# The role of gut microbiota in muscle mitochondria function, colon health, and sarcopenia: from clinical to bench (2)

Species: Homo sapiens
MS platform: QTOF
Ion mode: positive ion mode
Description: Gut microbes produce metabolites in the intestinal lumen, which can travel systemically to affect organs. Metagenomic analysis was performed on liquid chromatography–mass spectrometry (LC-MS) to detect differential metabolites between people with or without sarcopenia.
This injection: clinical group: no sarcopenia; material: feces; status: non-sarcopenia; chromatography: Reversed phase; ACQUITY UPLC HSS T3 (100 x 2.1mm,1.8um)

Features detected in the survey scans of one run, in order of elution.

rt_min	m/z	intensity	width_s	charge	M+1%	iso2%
11.28	501.4	7.7e2	12	-	-	-
11.28	716.5	3.2e2	3	-	-	-
11.30	457.3	1.4e3	12	-	-	-
11.30	413.3	8.2e2	10	-	-	-
11.31	424.4	3.1e2	3	-	-	-
11.31	159.0	2.9e2	4	-	-	-
11.32	364.3	4.3e2	10	-	-	-
11.32	409.4	3.8e2	10	-	-	-
11.32	429.3	3.3e2	4	-	-	-
11.33	369.3	4.0e2	10	-	-	-
11.34	447.3	8.7e2	7	-	-	-
11.34	469.3	5.8e2	6	-	-	-
11.35	330.3	1.1e3	4	-	-	-
11.35	281.2	8.6e2	4	-	-	-
11.39	227.1	1.0e3	13	-	-	-
11.39	87.0	4.3e2	16	-	-	-
11.39	159.0	3.3e2	8	-	-	-
11.41	226.2	8.1e2	4	-	-	-
11.41	228.2	3.9e2	2	-	-	-
11.45	615.5	4.9e2	6	-	-	-
11.45	445.4	4.5e2	3	-	-	-
11.45	561.4	4.2e2	19	-	-	-
11.45	592.3	4.2e2	4	-	-	-
11.47	595.3	3.8e2	5	-	-	-
11.48	411.4	5.3e2	3	-	-	-
11.49	94.0	3.7e2	18	-	-	-
11.50	483.3	4.4e2	3	-	-	-
11.51	567.3	1.1e3	3	1	41	-
11.53	425.3	5.3e2	8	-	-	-
11.53	662.3	3.4e2	3	-	-	-
11.53	469.3	2.9e2	5	-	-	-
11.54	165.1	1.3e3	4	-	-	-
11.54	556.4	2.6e2	4	-	-	-
11.54	279.2	3.0e2	7	-	-	-
11.56	447.3	5.3e2	5	-	-	-
11.57	228.2	8.9e2	4	-	-	-
11.57	226.2	8.5e2	3	-	-	-
11.57	408.3	7.3e2	3	-	-	-
11.57	244.2	5.4e2	3	-	-	-
11.59	455.3	1.6e3	7	1	31	27
11.59	399.3	3.2e2	3	-	-	-
11.59	417.3	4.7e2	7	-	-	-
11.60	415.3	1.1e3	15	-	-	-
11.60	418.3	4.9e2	4	-	-	-
11.60	181.1	3.6e2	6	-	-	-
11.62	227.1	8.7e2	5	-	-	-
11.64	185.1	5.7e2	5	-	-	-
11.66	159.0	3.4e2	12	-	-	-
11.67	94.0	3.0e2	3	-	-	-
11.68	613.4	4.0e2	4	-	-	-
11.70	563.4	4.1e2	9	-	-	-
11.70	597.4	3.5e2	3	-	-	-
11.73	413.4	6.1e2	4	-	-	-
11.75	469.3	1.6e3	5	1	33	-
11.75	429.3	1.3e3	4	1	33	-
11.76	663.5	4.0e2	40	-	-	-
11.76	279.2	3.0e2	6	-	-	-
11.78	459.3	7.7e2	5	-	-	-
11.78	617.5	3.8e2	12	-	-	-
11.79	471.4	3.8e2	2	-	-	-
11.79	561.4	2.9e2	4	-	-	-
11.80	614.5	3.8e2	16	-	-	-
11.80	595.4	3.1e2	6	-	-	-
11.81	94.0	3.7e2	15	-	-	-
11.81	613.4	2.4e2	4	-	-	-
11.82	483.3	6.1e2	4	-	-	-
11.82	615.5	3.9e2	12	-	-	-
11.82	501.4	2.9e2	7	-	-	-
11.83	597.4	4.3e2	7	-	-	-
11.84	481.4	3.0e2	5	-	-	-
11.85	490.4	4.2e2	9	-	-	-
11.94	284.3	3.3e2	2	-	-	-
11.96	597.4	2.7e2	5	-	-	-
11.97	470.3	2.7e2	4	-	-	-
12.02	614.5	2.7e2	3	-	-	-
12.03	570.9	6.7e2	4	-	-	-
12.03	130.2	5.0e2	66	-	-	-
12.03	101.1	3.3e2	3	-	-	-
12.04	529.9	9.8e2	5	-	-	-
12.04	534.3	3.9e2	2	-	-	-
12.06	185.1	1.8e3	6	-	-	-
12.06	130.2	4.7e2	6	-	-	-
12.06	487.4	4.3e2	2	-	-	-
12.07	108.0	1.6e3	3	-	-	-
12.07	80.9	1.1e3	2	-	-	-
12.07	327.2	6.3e2	2	-	-	-
12.07	399.3	2.6e2	3	-	-	-
12.07	531.4	2.6e2	2	-	-	-
12.08	485.4	6.8e2	4	-	-	-
12.08	159.0	4.2e2	18	-	-	-
12.08	245.0	7.5e2	2	-	-	-
12.10	531.0	1.4e3	2	-	-	-
12.10	501.4	3.2e2	4	-	-	-
12.13	247.0	1.5e3	2	-	-	-
12.13	83.0	1.0e3	2	-	-	-
12.13	141.0	5.1e2	6	-	-	-
12.13	436.9	4.5e2	9	-	-	-
12.14	282.0	9.4e2	2	-	-	-
12.14	481.0	8.1e2	2	-	-	-
12.14	579.0	8.0e2	2	-	-	-
12.15	457.3	9.6e2	4	-	-	-
12.15	557.0	8.8e2	3	-	-	-
12.15	354.9	7.2e2	10	-	-	-
12.15	200.0	3.5e2	5	-	-	-
12.15	555.3	2.9e2	3	-	-	-
12.16	315.0	1.2e3	5	-	-	-
12.16	512.9	4.0e2	3	-	-	-
12.16	343.0	3.7e2	7	-	-	-
12.17	654.9	1.1e3	5	-	-	-
12.17	159.0	1.1e3	3	-	-	-
12.17	730.9	1.1e3	3	-	-	-
12.17	418.9	7.2e2	3	-	-	-
12.17	175.0	6.3e2	6	-	-	-
12.18	261.0	1.5e3	5	-	-	-
12.18	316.0	7.0e2	5	-	-	-
12.18	590.9	6.7e2	5	-	-	-
12.18	434.9	5.0e2	4	-	-	-
12.18	576.9	3.9e2	2	-	-	-
12.18	812.9	3.6e2	2	-	-	-
12.18	592.9	2.9e2	2	-	-	-
12.18	72.0	2.7e2	3	-	-	-
12.18	103.0	5.1e2	12	-	-	-
12.19	160.0	1.7e3	6	-	-	-
12.19	374.9	6.7e2	10	-	-	-
12.19	532.9	4.1e2	3	-	-	-
12.19	201.0	3.2e2	4	-	-	-
12.20	276.9	1.2e3	5	-	-	-
12.20	356.9	6.6e2	9	-	-	-
12.20	358.9	3.2e2	6	-	-	-
12.21	199.0	6.7e2	6	-	-	-
12.24	199.0	3.5e2	4	-	-	-
12.25	381.3	6.9e2	13	-	-	-
12.25	503.0	3.9e2	5	-	-	-
12.25	456.9	3.4e2	5	-	-	-
12.32	130.2	2.9e2	3	-	-	-
12.35	272.9	2.7e2	4	-	-	-
12.37	105.0	1.2e3	10	-	-	-
12.37	130.2	3.1e2	9	-	-	-
12.37	186.1	2.6e2	6	-	-	-
12.39	80.9	5.2e2	4	-	-	-
12.39	89.1	4.6e2	20	-	-	-
12.40	87.0	8.4e2	18	-	-	-
12.40	74.9	5.9e2	3	-	-	-
12.40	116.0	3.7e2	3	-	-	-
12.41	205.1	4.3e2	11	-	-	-
12.45	163.1	1.5e3	15	-	-	-
12.49	263.0	4.2e2	5	-	-	-
12.49	339.0	4.1e2	4	-	-	-
12.50	257.0	1.7e3	10	-	-	-
12.50	181.0	1.5e3	12	-	-	-
12.50	107.1	5.1e2	20	-	-	-
12.52	175.0	3.5e2	12	-	-	-
12.53	159.0	7.1e2	3	-	-	-
12.54	103.0	3.9e2	12	-	-	-
12.57	100.1	3.2e2	8	-	-	-
12.59	130.2	2.7e2	5	-	-	-
12.60	74.9	3.4e2	10	-	-	-
12.62	157.0	1.5e3	18	-	-	-
12.64	160.0	4.3e2	19	-	-	-
12.65	143.0	1.5e3	16	-	-	-
12.65	159.0	8.3e2	7	-	-	-
12.65	72.0	4.1e2	5	-	-	-
12.66	108.0	4.5e2	17	-	-	-
12.66	83.0	3.5e2	11	-	-	-
12.67	145.0	2.3e2	3	-	-	-
12.74	219.0	4.3e2	4	-	-	-
12.75	195.0	4.2e2	25	-	-	-
12.76	219.0	3.7e2	3	-	-	-
12.78	94.0	4.3e2	54	-	-	-
12.81	177.9	1.8e3	26	-	-	-
12.82	136.9	1.2e3	25	-	-	-
12.84	87.9	5.3e2	12	-	-	-
12.84	74.9	3.1e2	4	-	-	-
12.85	219.0	4.3e2	8	-	-	-
12.86	137.0	2.4e2	4	-	-	-
12.86	81.9	3.5e2	9	-	-	-
12.86	130.2	2.9e2	3	-	-	-
12.92	159.0	5.8e2	7	-	-	-
12.94	114.0	1.0e3	22	-	-	-
12.96	145.0	6.8e2	37	-	-	-
12.96	100.0	3.7e2	8	-	-	-
12.96	74.9	2.9e2	9	-	-	-
12.98	108.0	3.0e2	2	-	-	-
12.98	172.0	2.4e2	2	-	-	-
13.01	116.4	5.8e2	39	-	-	-
13.01	90.9	3.2e2	9	-	-	-
13.02	159.0	1.2e3	6	-	-	-
13.02	78.0	3.3e2	12	-	-	-
13.04	219.0	2.8e2	5	-	-	-
13.06	131.0	3.6e2	17	-	-	-
13.08	106.0	1.8e3	40	-	-	-
13.08	100.0	6.1e2	7	-	-	-
13.08	71.9	4.3e2	13	-	-	-
13.08	61.5	3.0e2	10	-	-	-
13.08	137.0	2.3e2	5	-	-	-
13.09	159.0	1.5e3	3	-	-	-
13.11	71.0	7.8e2	7	-	-	-
13.11	74.9	3.2e2	2	-	-	-
13.12	116.0	3.9e2	3	-	-	-
13.13	143.0	1.1e3	6	-	-	-
